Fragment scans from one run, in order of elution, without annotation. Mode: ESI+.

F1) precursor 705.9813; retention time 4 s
- 602.0258 (8)
- 622.0250 (4)
- 644.0101 (100)
- 645.0108 (15)
- 685.9675 (7)
- 705.9811 (28)

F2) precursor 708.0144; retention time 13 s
- 84.9109 (6)
- 122.9247 (66)
- 124.9220 (7)
- 190.9120 (4)
- 206.8862 (100)
- 208.8844 (18)
- 223.0231 (3)
- 236.9052 (11)
- 237.9074 (3)
- 238.9040 (3)
- 274.8725 (8)
- 290.8479 (60)
- 291.9468 (4)
- 292.8465 (10)
- 294.8621 (3)
- 320.8668 (17)
- 322.8654 (5)
- 336.8453 (5)
- 374.8079 (3)
- 375.9085 (4)
- 388.8528 (3)
- 458.7712 (4)

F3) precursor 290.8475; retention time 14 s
- 84.0836 (3)
- 100.0753 (2)
- 101.0604 (3)
- 122.9245 (100)
- 124.9226 (11)
- 132.1017 (5)
- 160.1333 (43)
- 161.1346 (3)
- 189.0094 (3)
- 206.8849 (5)
- 219.1343 (2)
- 289.1463 (2)

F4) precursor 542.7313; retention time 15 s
- 122.9252 (100)
- 124.9221 (15)
- 154.0824 (6)
- 170.0563 (8)
- 172.0573 (4)
- 191.9788 (4)
- 206.8860 (63)
- 208.8858 (10)
- 222.9875 (4)
- 261.9282 (8)
- 261.9937 (5)
- 262.9937 (5)
- 275.0595 (6)
- 290.8489 (7)
- 291.9506 (6)
- 292.0172 (4)
- 292.8488 (4)
- 293.9417 (5)
- 305.9638 (4)
- 372.9868 (5)
- 406.1089 (6)
- 407.1019 (5)

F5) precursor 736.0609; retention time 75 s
- 112.9900 (7)
- 115.0335 (6)
- 131.0021 (40)
- 149.0143 (19)
- 377.0159 (11)
- 602.0258 (14)
- 622.0270 (61)
- 643.9424 (5)
- 644.0115 (100)
- 645.0078 (22)

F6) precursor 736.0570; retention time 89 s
- 115.0364 (15)
- 131.0022 (26)
- 149.0120 (14)
- 377.0210 (13)
- 386.0248 (5)
- 602.0082 (5)
- 622.0319 (51)
- 623.0246 (9)
- 644.0102 (100)
- 645.0117 (16)

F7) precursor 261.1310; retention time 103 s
- 131.0013 (22)
- 149.0133 (8)
- 152.9864 (4)
- 203.0229 (5)
- 261.1302 (100)

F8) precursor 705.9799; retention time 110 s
- 602.0151 (11)
- 644.0100 (100)
- 645.0100 (19)
- 685.9590 (5)
- 705.9818 (39)

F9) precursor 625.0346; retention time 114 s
- 393.9712 (2)
- 455.9874 (2)
- 475.9953 (2)
- 477.9893 (4)
- 540.0068 (12)
- 558.0172 (4)
- 622.0287 (100)
- 623.0320 (17)

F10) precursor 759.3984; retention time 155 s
- 515.2190 (1)
- 759.3978 (100)

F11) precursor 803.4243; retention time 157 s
- 801.3372 (1)
- 803.4246 (100)

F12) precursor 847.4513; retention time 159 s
- 70.0653 (1)
- 133.0845 (1)
- 183.1496 (1)
- 285.0198 (1)
- 287.0162 (1)
- 307.0016 (1)
- 326.1782 (1)
- 439.2547 (1)
- 844.4084 (1)
- 845.4312 (1)
- 847.4503 (100)

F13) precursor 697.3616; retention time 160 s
- 133.0858 (1)
- 177.1128 (1)
- 697.3621 (100)

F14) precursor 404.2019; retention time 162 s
- 87.0446 (2)
- 89.0598 (3)
- 99.0451 (3)
- 122.0663 (2)
- 133.0870 (4)
- 144.0786 (2)
- 155.0709 (3)
- 156.0785 (2)
- 180.1016 (3)
- 189.0433 (2)
- 226.0414 (2)
- 233.0733 (2)
- 238.0396 (4)
- 277.0916 (2)
- 347.1724 (2)
- 349.1830 (3)
- 365.1494 (2)
- 391.1919 (4)
- 393.2066 (3)
- 401.6942 (4)
- 402.1991 (2)
- 404.2019 (100)

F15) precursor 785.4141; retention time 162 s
- 785.4140 (100)

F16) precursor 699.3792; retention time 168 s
- 89.0605 (3)
- 133.0862 (4)
- 155.0695 (1)
- 177.1123 (2)
- 261.1312 (1)
- 287.1507 (1)
- 305.1580 (1)
- 349.1817 (1)
- 393.2087 (1)
- 437.2354 (1)
- 481.2647 (1)
- 525.2892 (1)
- 696.3683 (9)
- 696.8703 (6)
- 697.3690 (3)
- 697.8699 (1)
- 699.3773 (100)

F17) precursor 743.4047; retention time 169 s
- 87.0454 (1)
- 89.0606 (4)
- 133.0863 (6)
- 155.0713 (1)
- 175.0973 (1)
- 177.1122 (3)
- 199.0979 (1)
- 305.1577 (1)
- 349.1846 (1)
- 375.2026 (1)
- 393.2100 (1)
- 437.2380 (1)
- 481.2659 (1)
- 525.2908 (1)
- 569.3156 (1)
- 740.3927 (7)
- 740.8980 (5)
- 741.3962 (3)
- 741.8986 (1)
- 743.4033 (100)

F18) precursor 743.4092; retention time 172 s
- 89.0602 (12)
- 133.0871 (15)
- 151.0401 (4)
- 155.0712 (3)
- 177.1126 (7)
- 180.1021 (5)
- 303.1689 (4)
- 305.1565 (5)
- 321.1816 (3)
- 349.1856 (4)
- 383.1472 (68)
- 384.1511 (16)
- 385.1506 (4)
- 393.2104 (6)
- 437.2374 (4)
- 481.2656 (7)
- 525.2869 (6)
- 569.3195 (3)
- 740.3946 (8)
- 740.8977 (7)
- 741.3915 (10)
- 743.4021 (100)

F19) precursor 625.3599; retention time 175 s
- 344.1729 (4)
- 393.9716 (3)
- 413.9785 (2)
- 455.9867 (3)
- 468.2494 (10)
- 469.2536 (3)
- 475.9948 (3)
- 477.9908 (5)
- 540.0058 (12)
- 541.0085 (3)
- 558.0173 (4)
- 593.3330 (7)
- 594.3365 (3)
- 622.0289 (100)
- 623.0320 (26)

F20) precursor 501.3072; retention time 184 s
- 98.0967 (4)
- 116.0709 (3)
- 217.1706 (7)
- 245.1655 (9)
- 246.1677 (3)
- 273.1592 (5)
- 380.3326 (100)
- 381.3360 (27)
- 382.3441 (12)
- 383.3505 (3)

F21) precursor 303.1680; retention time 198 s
- 120.0817 (4)
- 124.0749 (8)
- 138.0900 (4)
- 148.0754 (7)
- 166.0856 (12)
- 174.0905 (4)
- 180.1000 (15)
- 198.1263 (5)
- 213.1037 (5)
- 214.1084 (8)
- 215.1158 (16)
- 215.1526 (6)
- 226.1218 (8)
- 227.1166 (4)
- 228.1237 (13)
- 229.1304 (9)
- 230.1402 (14)
- 231.1435 (4)
- 243.1479 (100)
- 244.1514 (15)
- 288.1447 (4)
- 303.1677 (32)

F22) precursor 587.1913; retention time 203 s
- 133.0863 (2)
- 151.0391 (100)
- 152.0429 (10)
- 195.0798 (4)
- 223.0763 (2)
- 224.0828 (2)
- 227.1090 (3)
- 240.0789 (3)
- 255.1028 (24)
- 256.1063 (3)
- 283.0970 (31)
- 284.1013 (7)
- 389.1369 (4)
- 407.1486 (13)
- 408.1539 (4)
- 463.1344 (2)
- 584.1628 (5)

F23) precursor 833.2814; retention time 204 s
- 147.0433 (3)
- 151.0389 (100)
- 152.0422 (9)
- 153.0545 (23)
- 154.0576 (3)
- 203.0684 (3)
- 259.0989 (7)
- 287.0906 (3)
- 311.0945 (3)
- 325.1086 (8)
- 339.1182 (3)
- 363.1164 (3)
- 391.1080 (3)
- 391.1483 (3)
- 513.1600 (4)
- 555.1743 (3)
- 595.3514 (4)
- 663.2213 (6)
- 664.2210 (3)
- 679.2141 (4)
- 681.2333 (18)
- 682.2334 (12)

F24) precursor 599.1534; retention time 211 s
- 137.0611 (4)
- 151.0391 (12)
- 180.1036 (30)
- 181.1047 (8)
- 199.1801 (4)
- 225.1609 (4)
- 269.0792 (5)
- 297.1319 (3)
- 299.1330 (3)
- 303.1704 (8)
- 304.1691 (6)
- 305.1815 (3)
- 323.1638 (7)
- 345.1770 (4)
- 346.1969 (3)
- 470.2633 (6)
- 471.2700 (18)
- 581.2816 (7)
- 582.2850 (3)
- 596.3544 (7)
- 597.2083 (4)
- 599.1511 (100)

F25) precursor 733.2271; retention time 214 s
- 137.0624 (5)
- 151.0387 (21)
- 152.0419 (4)
- 259.0943 (3)
- 297.1112 (3)
- 309.1196 (2)
- 325.1415 (2)
- 359.2204 (2)
- 371.2554 (2)
- 427.2202 (2)
- 644.0090 (2)
- 645.0049 (2)
- 705.2365 (11)
- 706.2350 (9)
- 718.1957 (2)
- 731.2127 (14)
- 733.2280 (100)

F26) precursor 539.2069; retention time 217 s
- 137.0599 (25)
- 151.0392 (100)
- 152.0426 (4)
- 175.0752 (13)
- 187.0766 (6)
- 191.0704 (26)
- 192.0735 (4)
- 201.0908 (5)
- 303.1024 (6)
- 307.0966 (6)
- 317.1177 (17)
- 318.1219 (5)
- 321.1129 (20)
- 322.1165 (4)
- 333.1120 (12)
- 334.1161 (4)
- 335.1268 (12)
- 347.1284 (12)
- 349.1436 (10)
- 359.1291 (11)
- 415.1165 (5)
- 521.1951 (4)

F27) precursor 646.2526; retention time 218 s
- 137.0601 (18)
- 175.0758 (7)
- 187.0756 (16)
- 201.0915 (15)
- 265.0868 (5)
- 291.1016 (4)
- 297.1128 (100)
- 298.1161 (19)
- 299.1253 (8)
- 303.1026 (4)
- 307.0970 (5)
- 309.1122 (4)
- 317.1175 (4)
- 321.1124 (14)
- 323.1274 (4)
- 333.1126 (12)
- 335.1277 (19)
- 336.1324 (4)
- 347.1286 (7)
- 349.1440 (4)
- 507.1786 (4)
- 521.1953 (6)

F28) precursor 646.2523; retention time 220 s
- 137.0601 (18)
- 175.0751 (7)
- 187.0755 (17)
- 201.0914 (17)
- 265.0865 (5)
- 291.1028 (4)
- 297.1129 (100)
- 298.1163 (19)
- 299.1251 (6)
- 303.1027 (5)
- 307.0973 (5)
- 309.1119 (4)
- 317.1175 (4)
- 321.1129 (15)
- 323.1284 (4)
- 333.1133 (12)
- 335.1284 (20)
- 336.1333 (5)
- 347.1279 (8)
- 349.1454 (4)
- 507.1802 (4)
- 521.1970 (6)

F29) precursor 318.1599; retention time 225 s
- 83.0864 (3)
- 120.0816 (7)
- 121.0897 (9)
- 134.1006 (3)
- 136.1116 (4)
- 137.0596 (34)
- 138.0910 (10)
- 162.0894 (9)
- 180.1026 (100)
- 181.1044 (17)
- 188.0414 (5)
- 204.0331 (10)
- 206.0499 (59)
- 207.0521 (4)
- 210.0436 (3)
- 222.0408 (3)
- 224.0603 (42)
- 225.0623 (4)
- 240.0564 (5)
- 242.0723 (19)
- 243.0742 (6)
- 258.0605 (3)

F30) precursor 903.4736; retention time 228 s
- 137.0595 (1)
- 151.0375 (6)
- 152.0440 (1)
- 413.2684 (2)
- 414.2686 (2)
- 484.2662 (1)
- 525.1745 (1)
- 543.1992 (1)
- 901.4683 (2)
- 903.4701 (100)

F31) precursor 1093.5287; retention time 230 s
- 413.2673 (100)
- 414.2699 (27)
- 415.2745 (4)
- 703.2519 (45)
- 704.2549 (21)
- 705.2579 (5)

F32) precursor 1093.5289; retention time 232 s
- 126.0548 (6)
- 138.0532 (18)
- 139.0583 (5)
- 151.0408 (17)
- 168.0647 (5)
- 186.0715 (6)
- 204.0865 (17)
- 274.0946 (15)
- 366.1466 (6)
- 409.2577 (8)
- 411.2545 (5)
- 413.2676 (100)
- 414.2703 (23)
- 571.1934 (5)
- 703.2505 (84)
- 704.2570 (36)
- 705.2646 (13)
- 737.2244 (9)
- 738.2336 (5)
- 739.2280 (5)
- 1090.3597 (6)
- 1091.3652 (5)

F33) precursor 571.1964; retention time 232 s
- 131.0488 (7)
- 137.0598 (83)
- 138.0644 (7)
- 151.0393 (100)
- 175.0393 (26)
- 199.0762 (16)
- 259.0964 (7)
- 337.1082 (13)
- 362.1165 (14)
- 364.1286 (7)
- 373.1434 (7)
- 388.1307 (11)
- 389.1385 (9)
- 390.1449 (15)
- 401.1425 (11)
- 432.1255 (7)
- 497.1954 (9)
- 525.1891 (20)
- 526.1965 (8)
- 569.1807 (11)
- 569.3212 (19)
- 571.1934 (19)

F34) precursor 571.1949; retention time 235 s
- 131.0486 (18)
- 137.0609 (81)
- 151.0392 (100)
- 152.0420 (17)
- 175.0394 (17)
- 189.0920 (12)
- 199.0764 (12)
- 259.0963 (21)
- 337.1061 (13)
- 339.1220 (18)
- 362.1149 (16)
- 364.1279 (14)
- 365.1406 (11)
- 390.1454 (17)
- 401.1349 (18)
- 413.2376 (16)
- 431.2436 (14)
- 523.2984 (13)
- 525.1939 (23)
- 569.1852 (10)
- 569.3145 (33)
- 571.1902 (29)

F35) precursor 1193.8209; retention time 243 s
- 126.0541 (5)
- 137.0558 (3)
- 138.0561 (7)
- 151.0400 (11)
- 186.0781 (4)
- 204.0879 (6)
- 274.0945 (7)
- 366.1375 (4)
- 367.1420 (3)
- 409.1761 (5)
- 411.2488 (15)
- 412.2540 (3)
- 413.2039 (3)
- 413.2684 (100)
- 414.2321 (3)
- 414.2706 (15)
- 415.2780 (5)
- 433.2307 (3)
- 452.1761 (3)
- 801.5197 (9)
- 803.5377 (15)

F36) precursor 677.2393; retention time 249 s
- 137.0595 (35)
- 151.0394 (100)
- 163.0764 (10)
- 189.0552 (11)
- 191.0696 (8)
- 203.0703 (8)
- 293.0810 (56)
- 294.0839 (12)
- 297.1121 (13)
- 319.0977 (22)
- 323.1260 (16)
- 325.1068 (69)
- 326.1124 (11)
- 337.1455 (39)
- 351.1227 (27)
- 363.1229 (8)
- 364.1304 (16)
- 365.1360 (10)
- 417.1335 (8)
- 526.1993 (35)
- 527.2095 (22)
- 677.2387 (40)

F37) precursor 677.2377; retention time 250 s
- 137.0594 (67)
- 151.0390 (100)
- 153.0554 (15)
- 163.0750 (15)
- 175.0748 (15)
- 191.0708 (15)
- 293.0815 (40)
- 297.1128 (31)
- 319.0973 (18)
- 325.1078 (51)
- 337.1437 (64)
- 338.1464 (14)
- 339.1221 (12)
- 351.1222 (18)
- 363.1236 (13)
- 364.1309 (80)
- 365.1354 (23)
- 403.1544 (13)
- 526.1979 (39)
- 527.2073 (44)
- 528.2083 (13)
- 677.2386 (21)

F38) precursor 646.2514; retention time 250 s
- 137.0602 (37)
- 151.0748 (12)
- 175.0753 (21)
- 187.0758 (46)
- 201.0909 (44)
- 277.0857 (11)
- 291.1021 (12)
- 297.1126 (100)
- 298.1172 (19)
- 299.1253 (13)
- 303.1022 (10)
- 307.0977 (11)
- 309.1099 (11)
- 317.1172 (17)
- 321.1108 (26)
- 323.1258 (14)
- 333.1111 (31)
- 335.1284 (35)
- 347.1299 (24)
- 349.1445 (13)
- 469.1677 (13)
- 521.1949 (18)

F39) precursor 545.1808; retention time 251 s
- 137.0610 (16)
- 151.0392 (100)
- 152.0439 (7)
- 153.0560 (6)
- 221.1173 (6)
- 239.0738 (6)
- 241.0877 (7)
- 333.1118 (6)
- 337.1075 (4)
- 363.1213 (9)
- 364.1315 (21)
- 365.1358 (10)
- 367.1240 (4)
- 385.1288 (7)
- 391.1264 (4)
- 403.1557 (4)
- 429.2289 (5)
- 445.2241 (4)
- 499.1359 (4)
- 543.1670 (12)
- 543.3332 (16)
- 545.1782 (8)

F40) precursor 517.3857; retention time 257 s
- 137.0594 (3)
- 151.0415 (2)
- 197.0113 (2)
- 245.1524 (2)
- 318.1255 (2)
- 343.1507 (2)
- 385.1300 (2)
- 411.2262 (2)
- 431.2458 (3)
- 449.2607 (3)
- 485.3560 (2)
- 487.3781 (8)
- 488.3749 (3)
- 500.3850 (3)
- 501.3127 (2)
- 514.3146 (4)
- 515.3035 (3)
- 515.3708 (26)
- 517.3868 (100)

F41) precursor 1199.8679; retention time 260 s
- 413.2668 (15)
- 414.2708 (4)
- 415.2827 (100)
- 416.2863 (26)
- 417.2895 (4)
- 433.2933 (9)
- 434.2969 (2)
- 807.5742 (16)
- 808.5782 (9)
- 809.5819 (2)

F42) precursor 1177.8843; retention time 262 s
- 339.2703 (5)
- 355.2660 (6)
- 357.2794 (100)
- 358.2828 (28)
- 359.2831 (4)
- 373.2724 (8)
- 374.2744 (2)
- 375.2915 (16)
- 376.2964 (3)
- 783.5734 (3)
- 785.5906 (7)
- 786.5986 (4)

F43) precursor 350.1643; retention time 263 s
- 107.0498 (5)
- 123.0423 (6)
- 133.0648 (21)
- 137.0597 (100)
- 138.0621 (6)
- 147.1175 (8)
- 147.9825 (6)
- 159.0408 (7)
- 160.9918 (34)
- 165.9946 (7)
- 175.1114 (36)
- 176.1147 (5)
- 179.0014 (24)
- 197.0115 (16)
- 203.0833 (8)
- 207.1380 (6)
- 262.0529 (6)
- 266.0817 (11)
- 283.0309 (5)
- 284.0921 (6)
- 298.0509 (19)
- 316.0618 (20)

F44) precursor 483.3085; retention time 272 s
- 84.0833 (1)
- 119.0865 (2)
- 133.0997 (1)
- 137.0586 (2)
- 199.0342 (1)
- 199.1513 (1)
- 215.1811 (1)
- 333.2411 (27)
- 334.2422 (8)
- 337.2568 (1)
- 355.2673 (2)
- 423.1936 (2)
- 481.2876 (3)
- 483.3074 (100)

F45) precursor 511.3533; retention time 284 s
- 108.0807 (2)
- 126.0912 (3)
- 150.0915 (5)
- 168.1021 (67)
- 169.1071 (4)
- 192.0457 (3)
- 203.1416 (7)
- 219.1745 (100)
- 220.1788 (16)
- 275.1776 (8)
- 293.1869 (24)
- 294.1911 (4)
- 327.1800 (2)
- 328.1937 (8)
- 329.1947 (3)
- 383.2477 (3)
- 384.2545 (71)
- 385.2583 (15)
- 386.2594 (2)
- 509.3358 (9)

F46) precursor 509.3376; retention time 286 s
- 126.0930 (3)
- 137.0585 (4)
- 168.1008 (2)
- 171.0795 (2)
- 219.1745 (9)
- 328.1931 (8)
- 383.2433 (10)
- 384.2537 (100)
- 385.2587 (27)
- 386.2594 (3)
- 509.3388 (10)

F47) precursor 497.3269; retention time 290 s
- 93.0709 (3)
- 95.0853 (3)
- 98.9851 (3)
- 107.0839 (2)
- 124.9356 (4)
- 155.0115 (3)
- 167.9800 (11)
- 184.0748 (17)
- 185.9922 (3)
- 216.9870 (4)
- 234.9955 (4)
- 313.2720 (3)
- 317.2556 (2)
- 333.2403 (44)
- 334.2453 (12)
- 335.2491 (3)
- 337.2705 (7)
- 437.2036 (42)
- 438.2035 (6)
- 455.2185 (2)
- 495.3078 (10)
- 497.3233 (100)

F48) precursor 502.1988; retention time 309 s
- 137.0587 (7)
- 151.0382 (5)
- 151.0789 (4)
- 156.0105 (10)
- 184.8885 (7)
- 217.0874 (4)
- 219.1746 (44)
- 220.1881 (7)
- 340.1306 (8)
- 374.1759 (5)
- 433.2616 (5)
- 444.2661 (4)
- 451.2726 (5)
- 469.2841 (8)
- 487.1794 (4)
- 488.1826 (5)
- 499.3732 (100)
- 500.3801 (46)
- 502.1996 (60)

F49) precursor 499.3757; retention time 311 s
- 95.0831 (2)
- 140.0693 (3)
- 155.0110 (4)
- 240.2623 (3)
- 339.1266 (3)
- 397.2420 (14)
- 398.2449 (2)
- 400.1815 (2)
- 415.2509 (18)
- 416.2558 (4)
- 433.2178 (3)
- 433.2644 (17)
- 434.2684 (5)
- 451.2737 (7)
- 469.2840 (2)
- 479.3078 (2)
- 497.3244 (100)
- 499.3759 (65)

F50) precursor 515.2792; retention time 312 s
- 185.0098 (14)
- 189.0027 (7)
- 203.0209 (6)
- 205.0215 (7)
- 213.0175 (7)
- 341.1804 (6)
- 359.1902 (7)
- 399.1848 (7)
- 411.1906 (10)
- 413.2131 (40)
- 414.2123 (10)
- 415.2145 (100)
- 416.2200 (23)
- 417.2073 (39)
- 418.2079 (6)
- 431.2195 (32)
- 432.2293 (9)
- 433.2228 (9)
- 433.2599 (5)
- 449.2310 (6)
- 512.3388 (5)
- 513.3203 (8)

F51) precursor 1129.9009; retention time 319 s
- 149.1328 (2)
- 163.1483 (2)
- 169.1226 (2)
- 177.1641 (2)
- 195.1382 (3)
- 209.1542 (2)
- 223.1698 (2)
- 245.2274 (2)
- 249.1857 (3)
- 263.2009 (2)
- 323.2742 (4)
- 341.2847 (13)
- 342.2877 (4)
- 359.2952 (100)
- 360.2985 (27)
- 361.3015 (4)

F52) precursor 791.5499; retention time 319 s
- 163.1487 (3)
- 341.2849 (3)
- 357.2792 (3)
- 359.2957 (16)
- 360.2969 (5)
- 385.3460 (3)
- 397.2389 (10)
- 398.2458 (3)
- 415.2532 (72)
- 416.2563 (24)
- 417.2516 (3)
- 433.2634 (91)
- 434.2666 (27)
- 435.2679 (3)
- 451.2738 (100)
- 452.2766 (32)
- 453.2796 (4)
- 755.5310 (8)
- 756.5300 (6)
- 773.5350 (6)
- 774.5319 (3)
- 791.5478 (78)

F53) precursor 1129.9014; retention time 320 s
- 149.1327 (3)
- 163.1485 (3)
- 169.1226 (3)
- 177.1641 (3)
- 191.1797 (2)
- 195.1384 (3)
- 209.1543 (3)
- 223.1697 (3)
- 245.2268 (3)
- 249.1854 (3)
- 263.2014 (3)
- 323.2742 (5)
- 341.2845 (15)
- 342.2881 (4)
- 359.2953 (100)
- 360.2985 (28)
- 361.3015 (3)

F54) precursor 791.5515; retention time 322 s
- 319.2317 (3)
- 357.2762 (3)
- 359.2911 (3)
- 360.2941 (4)
- 397.2493 (12)
- 398.2518 (3)
- 399.2786 (3)
- 401.3343 (3)
- 413.2267 (3)
- 415.2531 (79)
- 416.2562 (19)
- 433.2635 (79)
- 434.2638 (20)
- 435.2709 (5)
- 451.2743 (100)
- 452.2768 (33)
- 453.2731 (5)
- 791.5500 (70)

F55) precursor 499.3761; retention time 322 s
- 124.0389 (7)
- 155.0115 (2)
- 175.1091 (2)
- 219.1326 (2)
- 357.2761 (2)
- 397.2406 (13)
- 398.2466 (5)
- 415.2521 (44)
- 416.2539 (6)
- 433.2638 (32)
- 434.2676 (11)
- 451.2739 (37)
- 452.2760 (8)
- 457.3267 (2)
- 469.3677 (17)
- 470.3745 (6)
- 471.3754 (3)
- 496.3243 (2)
- 497.3624 (21)
- 497.4215 (2)
- 499.3751 (100)

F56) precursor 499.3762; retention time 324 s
- 121.1005 (3)
- 124.0394 (36)
- 125.0431 (5)
- 155.0111 (6)
- 319.1355 (3)
- 333.2358 (3)
- 334.2425 (3)
- 337.1389 (3)
- 397.2418 (20)
- 398.2414 (3)
- 415.2527 (35)
- 416.2568 (6)
- 433.2626 (38)
- 434.2755 (4)
- 451.2755 (28)
- 452.2734 (12)
- 455.3044 (6)
- 467.3417 (3)
- 469.3638 (6)
- 497.3245 (13)
- 497.3602 (18)
- 499.3763 (100)

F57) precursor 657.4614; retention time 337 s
- 170.9970 (6)
- 181.0516 (6)
- 185.0101 (10)
- 189.0060 (9)
- 199.0252 (9)
- 215.0576 (12)
- 223.0979 (6)
- 271.0856 (16)
- 299.1159 (26)
- 301.1081 (7)
- 335.1635 (11)
- 336.1832 (7)
- 337.1823 (100)
- 338.1862 (14)
- 339.1842 (40)
- 341.1759 (9)
- 355.1921 (89)
- 356.1937 (24)
- 357.1947 (15)
- 358.1981 (7)
- 359.1887 (6)
- 655.4550 (9)

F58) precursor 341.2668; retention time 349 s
- 95.0874 (1)
- 268.2996 (5)
- 269.3034 (5)
- 280.2668 (1)
- 291.1988 (1)
- 337.2037 (8)
- 338.2110 (2)
- 339.2137 (1)
- 339.3254 (2)
- 341.2667 (100)

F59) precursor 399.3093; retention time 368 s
- 93.0712 (6)
- 115.9624 (24)
- 116.9710 (4)
- 117.9623 (13)
- 118.9666 (5)
- 123.1202 (5)
- 135.1178 (5)
- 145.1014 (5)
- 147.1195 (5)
- 149.1337 (5)
- 149.9855 (5)
- 159.9737 (5)
- 161.1352 (9)
- 217.1065 (4)
- 227.9300 (5)
- 311.9517 (5)
- 313.0931 (4)
- 342.1132 (7)
- 357.1344 (5)
- 374.0955 (4)
- 399.3096 (100)

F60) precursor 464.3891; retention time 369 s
- 165.0903 (3)
- 187.0356 (2)
- 242.1521 (2)
- 268.2043 (3)
- 269.2115 (1)
- 283.2264 (1)
- 298.2196 (2)
- 312.2329 (10)
- 313.2362 (3)
- 315.2330 (2)
- 326.2467 (12)
- 327.2524 (4)
- 339.2595 (3)
- 341.1757 (2)
- 352.2612 (4)
- 354.2762 (1)
- 364.3016 (1)
- 380.2945 (17)
- 381.3008 (7)
- 395.2118 (3)
- 462.3714 (3)
- 464.3896 (100)

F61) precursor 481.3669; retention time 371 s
- 81.0706 (6)
- 165.0905 (6)
- 203.1050 (4)
- 205.0851 (6)
- 212.0898 (4)
- 315.2300 (6)
- 395.2884 (4)
- 397.3087 (5)
- 398.1885 (4)
- 451.3493 (6)
- 478.3224 (5)
- 479.3172 (24)
- 479.3473 (26)
- 479.4059 (4)
- 481.3648 (100)

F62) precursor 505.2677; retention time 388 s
- 123.1162 (10)
- 124.1119 (28)
- 136.0527 (100)
- 137.0564 (4)
- 138.0501 (41)
- 162.0682 (9)
- 163.0725 (4)
- 218.1293 (7)
- 502.3848 (23)
- 503.3833 (8)
- 505.2697 (12)

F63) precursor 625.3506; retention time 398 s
- 393.9703 (3)
- 395.2570 (8)
- 396.2589 (2)
- 413.9774 (2)
- 455.9885 (3)
- 475.9947 (3)
- 477.9893 (6)
- 540.0070 (13)
- 541.0087 (3)
- 558.0171 (5)
- 622.0289 (100)
- 623.0317 (27)
- 625.3505 (5)
